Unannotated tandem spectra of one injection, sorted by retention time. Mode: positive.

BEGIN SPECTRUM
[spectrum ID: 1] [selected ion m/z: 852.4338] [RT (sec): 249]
136.0709: 8, 159.1103: 9, 181.0970: 7, 182.0799: 17, 183.1426: 8, 187.1080: 15, 201.1198: 9, 209.0942: 10,
226.1526: 10, 228.0623: 7, 279.1321: 100, 280.1351: 20, 281.1383: 9, 286.1802: 8, 345.2083: 6, 347.0708: 7,
347.1635: 6, 390.1573: 8, 408.1711: 19, 480.8284: 7, 482.9954: 6, 503.1552: 7, 515.2582: 7, 570.3036: 9,
589.8188: 8, 599.8517: 7, 617.6366: 7, 634.1768: 7, 648.3646: 11, 648.8633: 9, 649.2509: 7, 772.3406: 6,
782.1949: 6, 783.0968: 6, 821.1638: 8, 826.4542: 9
END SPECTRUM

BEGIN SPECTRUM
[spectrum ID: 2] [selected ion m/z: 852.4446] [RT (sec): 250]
136.0748: 7, 159.1120: 7, 182.0789: 13, 185.0889: 7, 187.1071: 23, 199.1428: 6, 209.0919: 12, 217.1615: 6,
226.1503: 12, 227.0702: 5, 227.1047: 6, 229.1336: 6, 279.1330: 100, 280.1360: 9, 281.1492: 5, 286.1737: 14,
390.1611: 10, 391.1655: 6, 393.1788: 6, 408.1738: 6, 410.2440: 8, 442.2702: 7, 494.2973: 8, 520.8981: 5,
548.3916: 6, 549.2892: 7, 563.1047: 5, 570.8060: 8, 589.1133: 6, 589.8167: 6, 603.9533: 5, 622.0087: 6,
709.3679: 12, 734.8806: 7, 837.0489: 5, 847.0804: 6
END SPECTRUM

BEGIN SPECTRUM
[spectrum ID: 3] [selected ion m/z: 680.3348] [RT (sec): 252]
102.0536: 15, 110.0720: 16, 120.0793: 18, 129.1040: 29, 132.0995: 14, 136.0766: 17, 157.1046: 18, 171.1059: 14,
205.1009: 16, 208.0701: 15, 213.0869: 16, 216.1457: 13, 235.1156: 16, 243.1279: 12, 244.1241: 20, 261.1390: 15,
263.1346: 15, 297.1198: 12, 312.1401: 14, 326.1428: 20, 326.1724: 14, 344.1788: 12, 357.1667: 13, 378.1339: 13,
413.1823: 14, 454.2438: 14, 466.2675: 18, 467.2680: 25, 505.2737: 14, 549.7722: 12, 566.3492: 13, 614.2960: 13,
622.0291: 100, 623.0260: 12, 678.3086: 12, 678.3523: 13
END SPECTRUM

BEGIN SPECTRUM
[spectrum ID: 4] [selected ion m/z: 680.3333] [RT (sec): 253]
120.0819: 41, 136.0702: 27, 147.0699: 26, 159.0915: 30, 172.0758: 22, 208.0615: 19, 208.1103: 22, 215.1373: 22,
226.1225: 21, 243.1290: 41, 244.1332: 30, 250.1235: 27, 260.1383: 25, 263.1389: 23, 297.1620: 20, 309.0882: 19,
326.1542: 32, 390.1697: 29, 398.1471: 21, 398.2394: 24, 406.9517: 21, 412.2605: 25, 415.9825: 22, 420.1698: 22,
454.2377: 24, 475.2216: 22, 502.2630: 22, 504.7996: 23, 516.1985: 25, 605.3108: 26, 622.0258: 100, 623.0314: 21,
627.2496: 24, 645.3372: 28, 649.3412: 25, 677.3745: 20
END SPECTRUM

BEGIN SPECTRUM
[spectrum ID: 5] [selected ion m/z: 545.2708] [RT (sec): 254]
110.0706: 100, 120.0832: 23, 129.1014: 17, 143.1168: 17, 157.0946: 23, 159.0901: 18, 166.0625: 22, 169.1051: 15,
171.1077: 14, 178.0637: 14, 186.0820: 14, 187.1058: 18, 199.1802: 17, 200.1089: 18, 215.1385: 27, 224.1133: 14,
227.1737: 18, 245.0730: 18, 245.1158: 15, 252.0408: 16, 257.1631: 18, 301.1920: 16, 303.1458: 56, 304.1513: 17,
313.1371: 14, 351.1557: 15, 355.1915: 15, 380.1955: 23, 381.2007: 14, 407.7108: 18, 416.2212: 15, 436.2056: 16,
474.2157: 15, 480.1742: 15, 518.7565: 20, 545.2686: 33
END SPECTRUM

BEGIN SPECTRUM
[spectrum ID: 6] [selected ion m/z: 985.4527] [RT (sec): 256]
147.0747: 11, 155.0797: 15, 163.0545: 8, 226.1252: 8, 228.1288: 10, 274.1587: 13, 302.1448: 21, 315.1638: 13,
337.1432: 12, 361.1817: 13, 364.2637: 9, 388.2122: 10, 389.1797: 15, 390.1945: 9, 398.2067: 20, 455.2001: 8,
475.1546: 8, 477.2957: 8, 514.2740: 13, 552.2504: 11, 570.2534: 100, 571.2521: 17, 572.2679: 10, 580.0334: 8,
594.0169: 10, 657.2801: 18, 658.2952: 17, 681.3182: 14, 717.3476: 16, 718.3771: 13, 777.3766: 10, 804.3882: 10,
842.7938: 11, 850.3621: 9, 982.4928: 11, 985.4573: 41
END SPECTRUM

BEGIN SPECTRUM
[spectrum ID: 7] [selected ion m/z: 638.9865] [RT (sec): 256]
120.0792: 31, 129.1020: 52, 130.0488: 23, 130.0659: 18, 136.0781: 38, 147.0801: 33, 159.0858: 22, 175.0832: 27,
176.0722: 15, 185.1005: 15, 186.0831: 20, 190.0844: 16, 201.1206: 15, 207.1052: 15, 209.1365: 20, 215.1329: 25,
217.0812: 36, 231.1237: 15, 235.1054: 100, 240.1290: 17, 243.1288: 18, 267.1813: 15, 292.1707: 16, 303.1356: 21,
359.1627: 24, 391.9682: 16, 402.6990: 17, 407.6746: 15, 478.7578: 15, 482.2173: 16, 490.1953: 20, 553.7598: 18,
554.2743: 19, 576.3151: 21, 602.0245: 30, 622.0491: 17
END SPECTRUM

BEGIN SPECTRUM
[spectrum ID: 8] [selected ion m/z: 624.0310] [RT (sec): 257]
393.9702: 4, 455.9862: 4, 475.9919: 3, 477.9879: 6, 540.0047: 13, 558.0134: 4, 622.0281: 100
END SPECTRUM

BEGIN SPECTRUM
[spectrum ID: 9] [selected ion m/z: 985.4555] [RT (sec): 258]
147.0722: 12, 155.0888: 13, 172.1018: 18, 215.1016: 11, 225.1135: 11, 235.1050: 21, 297.1873: 12, 329.9681: 12,
347.1449: 12, 371.1823: 14, 383.2200: 20, 399.1786: 11, 416.1771: 17, 570.2537: 100, 571.2558: 28, 572.2605: 11,
589.6882: 12, 616.2807: 14, 657.2826: 23, 659.2822: 16, 671.2190: 12, 701.4685: 13, 717.3209: 13, 717.3704: 29,
735.5766: 14, 804.3901: 22, 805.3821: 12, 805.7189: 14, 809.4744: 12, 838.2411: 15, 844.8748: 12, 869.1756: 12,
899.5421: 13, 909.4600: 12, 983.0143: 16, 985.4666: 48
END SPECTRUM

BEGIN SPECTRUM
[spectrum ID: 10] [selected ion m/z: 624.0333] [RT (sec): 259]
393.9700: 3, 475.9942: 3, 477.9869: 5, 540.0049: 11, 558.0142: 4, 622.0282: 100
END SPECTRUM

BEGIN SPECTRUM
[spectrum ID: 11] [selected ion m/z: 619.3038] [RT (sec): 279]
125.9904: 4, 229.9185: 4, 247.9334: 4, 250.9139: 3, 267.9400: 4, 269.9368: 5, 274.9302: 4, 287.9460: 5,
289.9406: 7, 290.9259: 4, 291.9373: 4, 292.9218: 3, 311.9462: 5, 329.9588: 3, 331.9530: 7, 333.9447: 4,
351.9584: 8, 353.9533: 5, 354.9339: 3, 371.9713: 3, 373.9613: 4, 393.9695: 23, 395.9634: 4, 413.9742: 17,
415.9712: 11, 455.9835: 17, 457.9805: 6, 475.9942: 19, 477.9879: 37, 478.9868: 4, 540.0046: 100, 541.0051: 9,
558.0153: 27, 602.0245: 3
END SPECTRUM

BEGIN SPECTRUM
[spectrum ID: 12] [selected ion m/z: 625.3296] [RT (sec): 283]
393.9689: 4, 413.9756: 3, 415.9733: 4, 455.9874: 4, 477.9868: 6, 540.0037: 13, 541.0062: 4, 558.0173: 4,
622.0282: 100, 623.0294: 36
END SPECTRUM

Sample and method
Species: Mus musculus
MS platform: maXis
Preparation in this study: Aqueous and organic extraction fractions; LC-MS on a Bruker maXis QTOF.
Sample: extract: aqueous
Data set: Mouse dataset
MassIVE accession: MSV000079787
